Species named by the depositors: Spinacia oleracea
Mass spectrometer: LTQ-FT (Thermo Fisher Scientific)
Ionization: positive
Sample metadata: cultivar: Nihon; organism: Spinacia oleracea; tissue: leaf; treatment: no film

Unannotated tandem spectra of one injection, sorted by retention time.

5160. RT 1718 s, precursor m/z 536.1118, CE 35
359.106  0.966
360.082  1.000

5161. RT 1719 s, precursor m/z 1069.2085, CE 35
744.628  0.611
857.441  0.258
954.191  0.146
997.198  1.000
1040.515  0.412

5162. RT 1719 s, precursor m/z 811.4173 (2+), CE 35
666.056  0.242
666.964  0.041
680.046  0.641
680.906  0.133
722.668  0.184
727.671  0.041
736.561  1.000
737.449  0.171
788.106  0.135
792.958  0.047
793.781  0.045
994.339  0.042
1065.404  0.087
1066.460  0.072
1164.441  0.176
1165.432  0.166
1221.392  0.079
1222.468  0.092

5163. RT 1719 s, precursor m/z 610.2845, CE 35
195.097  0.165
236.197  0.099
365.235  0.138
366.233  0.046
368.204  0.117
397.167  1.000
398.309  0.207
436.099  0.140
448.187  0.961
449.199  0.253
577.219  0.225
578.242  0.081

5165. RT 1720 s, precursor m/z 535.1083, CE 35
359.083  1.000

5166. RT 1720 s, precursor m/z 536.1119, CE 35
359.144  0.504
360.130  1.000

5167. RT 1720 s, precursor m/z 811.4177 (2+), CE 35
666.071  0.212
666.928  0.053
680.081  0.692
680.987  0.128
722.313  0.083
723.030  0.164
727.755  0.065
728.420  0.040
736.558  1.000
737.432  0.247
788.074  0.168
793.089  0.077
793.913  0.053
1065.371  0.085
1066.428  0.070
1164.470  0.184
1165.403  0.157
1166.526  0.052
1221.465  0.095
1222.493  0.092
1223.472  0.047

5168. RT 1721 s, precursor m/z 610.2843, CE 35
195.159  0.165
236.228  0.091
365.220  0.138
366.297  0.054
368.112  0.115
397.196  1.000
398.251  0.254
436.064  0.140
448.127  0.976
449.191  0.243
577.221  0.214
578.273  0.091

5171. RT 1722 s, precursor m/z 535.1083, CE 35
359.064  1.000

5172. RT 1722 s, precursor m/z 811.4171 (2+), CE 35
665.822  0.116
666.450  0.153
679.764  0.324
680.409  0.427
722.619  0.176
727.742  0.080
736.551  1.000
737.505  0.127
787.866  0.088
788.570  0.103
793.092  0.074
794.083  0.040
994.388  0.047
1065.357  0.098
1066.393  0.064
1164.442  0.212
1165.473  0.133
1166.449  0.049
1221.455  0.101
1222.492  0.078
1223.450  0.040

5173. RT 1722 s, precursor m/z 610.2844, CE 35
195.120  0.188
236.227  0.097
365.201  0.142
366.243  0.049
368.240  0.094
397.240  0.970
398.288  0.233
436.124  0.108
448.156  1.000
449.192  0.223
577.221  0.214
578.257  0.079

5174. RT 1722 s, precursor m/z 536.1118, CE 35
359.140  0.711
360.108  1.000

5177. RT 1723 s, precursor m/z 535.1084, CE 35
359.092  1.000

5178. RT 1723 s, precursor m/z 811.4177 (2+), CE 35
308.123  0.051
665.769  0.174
666.504  0.230
680.061  0.936
681.018  0.166
722.557  0.260
723.481  0.099
727.640  0.101
736.239  0.702
736.959  1.000
788.034  0.221
792.750  0.048
793.570  0.128
994.420  0.081
1065.384  0.099
1066.373  0.096
1164.447  0.278
1165.417  0.250
1166.403  0.098
1221.402  0.139
1222.509  0.136
1223.438  0.060

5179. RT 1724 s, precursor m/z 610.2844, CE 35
195.197  0.176
236.184  0.088
365.286  0.141
366.286  0.047
368.215  0.105
397.205  0.963
398.263  0.233
436.099  0.139
448.217  1.000
449.157  0.220
577.254  0.245
578.252  0.074

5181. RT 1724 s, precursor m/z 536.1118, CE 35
359.062  0.733
360.085  1.000

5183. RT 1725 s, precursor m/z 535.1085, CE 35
359.054  1.000

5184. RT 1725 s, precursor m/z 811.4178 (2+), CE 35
308.305  0.050
665.783  0.150
666.483  0.265
680.053  0.957
680.896  0.208
722.257  0.089
723.018  0.233
727.655  0.076
736.187  0.668
736.962  1.000
788.006  0.226
788.873  0.071
793.100  0.091
794.035  0.064
994.362  0.086
1065.403  0.147
1066.448  0.092
1164.483  0.248
1165.441  0.214
1166.464  0.072
1221.424  0.137
1222.490  0.103

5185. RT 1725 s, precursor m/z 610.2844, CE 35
195.218  0.185
236.136  0.111
365.164  0.110
366.209  0.052
368.141  0.114
397.225  0.990
398.214  0.307
436.204  0.120
448.203  1.000
449.200  0.282
577.228  0.210
578.239  0.107

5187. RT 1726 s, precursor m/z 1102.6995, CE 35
485.216  0.148
486.225  0.181
487.218  0.071
504.244  0.047
514.051  0.047
537.149  0.045
607.213  0.131
647.255  0.241
648.216  0.257
665.215  0.726
666.212  1.000
834.368  0.041
892.382  0.099
893.322  0.079
989.443  0.091
1044.363  0.234
1083.625  0.063
1084.541  0.366

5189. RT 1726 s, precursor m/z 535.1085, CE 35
359.060  1.000

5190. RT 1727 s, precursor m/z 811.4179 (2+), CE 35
666.038  0.253
666.846  0.052
680.036  0.699
681.002  0.164
722.289  0.089
723.019  0.144
727.586  0.060
736.563  1.000
737.390  0.238
787.796  0.094
788.420  0.113
793.059  0.060
793.789  0.069
994.416  0.049
1065.400  0.078
1066.418  0.090
1164.449  0.149
1165.426  0.174
1166.521  0.056
1221.423  0.090
1222.473  0.122

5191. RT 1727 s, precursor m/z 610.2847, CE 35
195.088  0.172
236.145  0.101
365.178  0.137
366.275  0.054
368.202  0.114
397.237  0.949
398.286  0.265
436.038  0.130
448.111  1.000
449.208  0.239
577.238  0.231
578.316  0.116

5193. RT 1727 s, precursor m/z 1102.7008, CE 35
339.138  0.091
340.021  0.059
485.208  0.223
486.283  0.185
487.231  0.105
504.197  0.078
505.279  0.051
536.418  0.063
607.252  0.079
608.280  0.148
647.299  0.241
648.360  0.356
665.194  0.831
666.297  1.000
835.248  0.060
891.177  0.042
892.230  0.139
893.350  0.124
971.407  0.094
1043.712  0.076
1044.480  0.343
1084.596  0.490

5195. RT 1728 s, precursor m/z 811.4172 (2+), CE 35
666.012  0.229
666.887  0.058
680.042  0.651
681.014  0.088
722.629  0.160
727.758  0.063
736.538  1.000
737.438  0.171
787.726  0.072
788.486  0.116
793.172  0.075
794.017  0.041
994.390  0.047
1065.395  0.091
1066.461  0.066
1164.440  0.217
1165.485  0.140
1166.531  0.049
1221.504  0.102
1222.501  0.079

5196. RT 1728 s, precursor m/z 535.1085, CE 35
359.123  1.000

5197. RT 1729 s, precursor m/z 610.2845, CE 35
195.105  0.167
236.117  0.088
365.194  0.131
366.216  0.047
368.190  0.113
397.197  0.976
398.195  0.214
436.088  0.130
448.162  1.000
449.131  0.219
577.218  0.260
578.290  0.080

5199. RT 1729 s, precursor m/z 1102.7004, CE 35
339.189  0.068
372.362  0.053
392.325  0.046
485.372  0.175
486.222  0.122
487.247  0.089
504.228  0.054
607.202  0.053
608.301  0.125
647.177  0.239
648.282  0.256
665.261  0.684
666.311  1.000
892.555  0.082
893.438  0.048
971.249  0.092
989.336  0.064
1044.301  0.315
1084.480  0.428

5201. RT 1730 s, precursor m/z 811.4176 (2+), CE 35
666.084  0.196
666.830  0.069
679.811  0.324
680.487  0.473
722.723  0.148
728.041  0.045
736.604  1.000
737.427  0.141
787.682  0.043
788.395  0.125
793.090  0.059
794.001  0.044
1065.411  0.065
1066.457  0.081
1164.497  0.163
1165.472  0.143
1166.459  0.044
1221.403  0.081
1222.463  0.088

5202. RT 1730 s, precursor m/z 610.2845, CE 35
195.181  0.160
236.181  0.091
365.247  0.135
366.221  0.054
368.177  0.110
397.225  0.942
398.214  0.233
436.071  0.123
448.168  1.000
449.195  0.213
577.248  0.250
578.312  0.079

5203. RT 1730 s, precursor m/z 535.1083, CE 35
359.096  1.000

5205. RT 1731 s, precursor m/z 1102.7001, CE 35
339.220  0.065
391.227  0.059
485.312  0.141
486.221  0.246
487.179  0.103
607.178  0.090
608.221  0.091
647.240  0.227
648.249  0.239
665.262  0.693
666.324  1.000
892.282  0.110
893.467  0.106
971.380  0.041
1043.834  0.103
1044.462  0.257
1084.005  0.141
1084.611  0.296

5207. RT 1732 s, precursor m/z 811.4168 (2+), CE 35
308.251  0.050
665.983  0.323
666.831  0.070
680.007  1.000
680.988  0.125
722.560  0.246
727.353  0.049
727.973  0.073
736.222  0.750
736.916  0.873
788.050  0.217
788.922  0.050
793.097  0.109
793.970  0.055
994.372  0.077
1065.363  0.124
1066.399  0.066
1164.438  0.297
1165.468  0.183
1166.496  0.057
1221.466  0.131
1222.514  0.115

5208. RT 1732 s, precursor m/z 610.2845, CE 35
195.098  0.183
236.122  0.081
365.230  0.141
368.107  0.107
397.214  0.962
398.306  0.227
436.115  0.146
448.167  1.000
449.220  0.209
577.191  0.212
578.226  0.079

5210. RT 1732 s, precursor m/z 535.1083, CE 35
359.075  1.000

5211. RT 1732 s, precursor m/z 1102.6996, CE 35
339.263  0.077
391.240  0.058
485.393  0.247
486.308  0.166
487.338  0.051
504.081  0.046
514.179  0.047
607.348  0.073
608.336  0.085
647.186  0.223
648.323  0.241
665.256  0.668
666.337  1.000
892.299  0.095
893.368  0.095
989.416  0.062
1043.960  0.147
1044.585  0.213
1084.543  0.402

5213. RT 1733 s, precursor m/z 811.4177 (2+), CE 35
666.074  0.332
666.972  0.056
679.982  1.000
680.868  0.163
722.648  0.287
723.466  0.055
727.655  0.079
736.311  0.899
736.969  0.993
787.983  0.209
788.977  0.062
793.076  0.086
794.028  0.090
994.290  0.069
1065.345  0.132
1066.409  0.089
1164.411  0.279
1165.436  0.216
1166.403  0.082
1221.462  0.135
1222.508  0.106
1223.444  0.056

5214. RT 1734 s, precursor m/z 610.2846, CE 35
195.117  0.180
236.177  0.085
365.197  0.142
366.186  0.048
368.202  0.109
397.224  0.998
398.227  0.250
436.010  0.125
448.185  1.000
449.195  0.212
577.190  0.224
578.209  0.085

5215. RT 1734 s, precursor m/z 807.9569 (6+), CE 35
602.629  0.051
628.845  0.047
685.252  0.141
732.963  0.084
741.895  0.331
759.876  0.732
767.301  0.117
788.211  0.046
790.456  0.048
840.644  0.292
842.617  0.076
847.106  0.290
847.982  0.049
869.313  0.053
900.110  0.173
903.465  0.257
904.277  0.068
918.676  0.098
919.378  0.325
1012.809  1.000
1013.656  0.118
1120.452  0.216

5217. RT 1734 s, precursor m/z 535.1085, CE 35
359.058  1.000

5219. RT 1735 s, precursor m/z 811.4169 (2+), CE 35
666.063  0.212
680.079  0.585
680.931  0.140
722.637  0.152
727.625  0.049
728.541  0.041
736.638  1.000
737.443  0.189
788.121  0.167
789.006  0.041
793.451  0.087
1065.389  0.065
1066.330  0.064
1164.381  0.175
1165.442  0.149
1166.471  0.042
1221.486  0.067
1222.475  0.103

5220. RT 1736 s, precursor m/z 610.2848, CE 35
195.052  0.165
236.070  0.090
365.236  0.145
366.212  0.046
368.185  0.099
397.230  1.000
398.216  0.221
436.059  0.151
448.126  0.989
449.278  0.241
577.224  0.238
578.165  0.081

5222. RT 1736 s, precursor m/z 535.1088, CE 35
359.072  1.000

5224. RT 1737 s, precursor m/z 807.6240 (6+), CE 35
602.737  0.102
676.202  0.081
685.460  0.083
732.971  0.093
741.761  0.206
742.377  0.106
759.861  0.764
767.312  0.089
788.007  0.118
790.455  0.089
840.653  0.344
842.573  0.111
846.978  0.294
899.926  0.153
903.305  0.189
903.982  0.124
919.153  0.549
956.586  0.070
987.523  0.085
1012.343  0.346
1012.984  1.000
1120.570  0.253

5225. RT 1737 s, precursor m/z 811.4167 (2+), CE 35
666.025  0.227
680.064  0.580
680.921  0.147
722.324  0.080
723.066  0.128
727.602  0.056
736.577  1.000
737.387  0.243
788.163  0.155
793.143  0.082
994.327  0.045
1065.446  0.099
1066.479  0.061
1164.467  0.198
1165.428  0.149
1166.418  0.052
1221.456  0.100
1222.500  0.091

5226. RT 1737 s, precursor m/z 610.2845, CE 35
195.215  0.178
236.186  0.082
365.254  0.132
368.194  0.105
397.230  1.000
398.236  0.239
436.117  0.130
448.129  0.984
449.162  0.223
577.219  0.210
578.286  0.074

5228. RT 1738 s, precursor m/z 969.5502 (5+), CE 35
685.340  0.093
732.937  0.055
741.748  0.121
742.453  0.056
840.795  0.069
1012.850  0.078
1120.639  1.000
1158.332  0.102
1195.952  0.045

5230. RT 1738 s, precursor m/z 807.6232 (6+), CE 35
602.639  0.055
685.440  0.147
733.098  0.069
741.798  0.223
742.446  0.162
760.030  0.931
767.500  0.167
788.113  0.055
790.547  0.055
837.938  0.087
840.754  0.344
842.641  0.084
847.074  0.254
848.077  0.101
868.858  0.065
899.964  0.166
900.763  0.051
903.571  0.328
919.124  0.431
1012.415  0.152
1013.017  1.000
1120.665  0.218

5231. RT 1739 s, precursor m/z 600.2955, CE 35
368.157  0.043
453.193  1.000

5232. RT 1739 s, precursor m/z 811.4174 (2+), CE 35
666.073  0.217
666.927  0.042
680.043  0.666
680.983  0.144
722.307  0.087
723.048  0.120
727.594  0.065
736.569  1.000
737.452  0.181
788.093  0.159
788.885  0.051
793.002  0.077
793.900  0.061
994.432  0.050
1065.375  0.098
1066.427  0.063
1164.459  0.188
1165.470  0.135
1166.412  0.045
1221.429  0.103
1222.521  0.095

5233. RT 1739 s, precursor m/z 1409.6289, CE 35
1364.409  1.000

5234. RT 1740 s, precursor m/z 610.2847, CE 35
195.080  0.170
236.183  0.087
365.237  0.135
366.251  0.046
368.151  0.116
397.242  0.970
398.249  0.244
436.138  0.135
448.156  1.000
449.196  0.224
577.228  0.224
578.250  0.082

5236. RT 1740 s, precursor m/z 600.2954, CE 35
368.165  0.042
453.154  1.000

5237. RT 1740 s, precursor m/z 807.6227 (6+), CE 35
602.706  0.064
628.846  0.073
676.511  0.080
685.292  0.095
733.007  0.099
741.883  0.248
759.961  0.831
767.370  0.104
790.474  0.080
837.879  0.074
840.638  0.386
847.010  0.397
899.897  0.132
903.446  0.280
919.011  0.428
919.843  0.065
963.085  0.066
987.511  0.108
1012.774  1.000
1120.398  0.188
1121.063  0.090
1482.574  0.063

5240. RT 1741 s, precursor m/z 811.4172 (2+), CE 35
308.098  0.052
665.801  0.136
666.474  0.223
679.756  0.402
680.428  0.748
722.634  0.195
727.705  0.090
736.223  0.674
737.092  1.000
787.739  0.096
788.442  0.186
793.286  0.076
794.016  0.047
994.456  0.076
995.426  0.056
1065.515  0.119
1066.455  0.108
1164.477  0.248
1165.444  0.210
1166.434  0.078
1221.497  0.136
1222.484  0.123

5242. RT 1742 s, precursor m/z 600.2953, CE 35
453.152  1.000

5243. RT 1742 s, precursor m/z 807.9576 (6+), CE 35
602.787  0.077
685.232  0.126
732.781  0.068
741.911  0.268
759.886  1.000
767.126  0.064
790.446  0.088
838.207  0.061
840.691  0.304
842.579  0.058
846.992  0.290
847.947  0.063
869.029  0.097
899.881  0.125
903.569  0.233
904.504  0.053
918.915  0.371
919.577  0.090
987.599  0.077
1012.786  0.977
1013.659  0.116
1120.716  0.181

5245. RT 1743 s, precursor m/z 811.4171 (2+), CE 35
665.756  0.132
666.408  0.177
679.754  0.307
680.455  0.456
722.606  0.167
728.318  0.081
736.560  1.000
737.386  0.227
787.702  0.082
788.525  0.104
793.184  0.050
793.889  0.047
994.371  0.060
1065.342  0.106
1066.357  0.066
1164.420  0.170
1165.494  0.129
1166.582  0.043
1221.424  0.095
1222.490  0.087

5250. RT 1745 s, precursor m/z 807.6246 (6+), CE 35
602.677  0.076
685.281  0.165
732.838  0.085
741.872  0.412
759.859  1.000
767.287  0.180
767.956  0.072
790.398  0.071
837.986  0.098
840.662  0.382
842.389  0.100
846.728  0.177
847.370  0.169
900.012  0.204
903.577  0.363
919.061  0.489
956.832  0.074
963.144  0.074
987.587  0.123
1012.432  0.443
1013.063  0.870
1120.432  0.270

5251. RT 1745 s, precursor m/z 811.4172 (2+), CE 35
666.111  0.284
667.054  0.045
679.748  0.241
680.575  0.546
722.672  0.164
727.677  0.054
736.173  0.112
736.803  1.000
788.419  0.116
793.009  0.065
793.914  0.053
1065.361  0.067
1066.479  0.059
1164.442  0.147
1165.437  0.155
1166.448  0.054
1221.501  0.096
1222.496  0.075
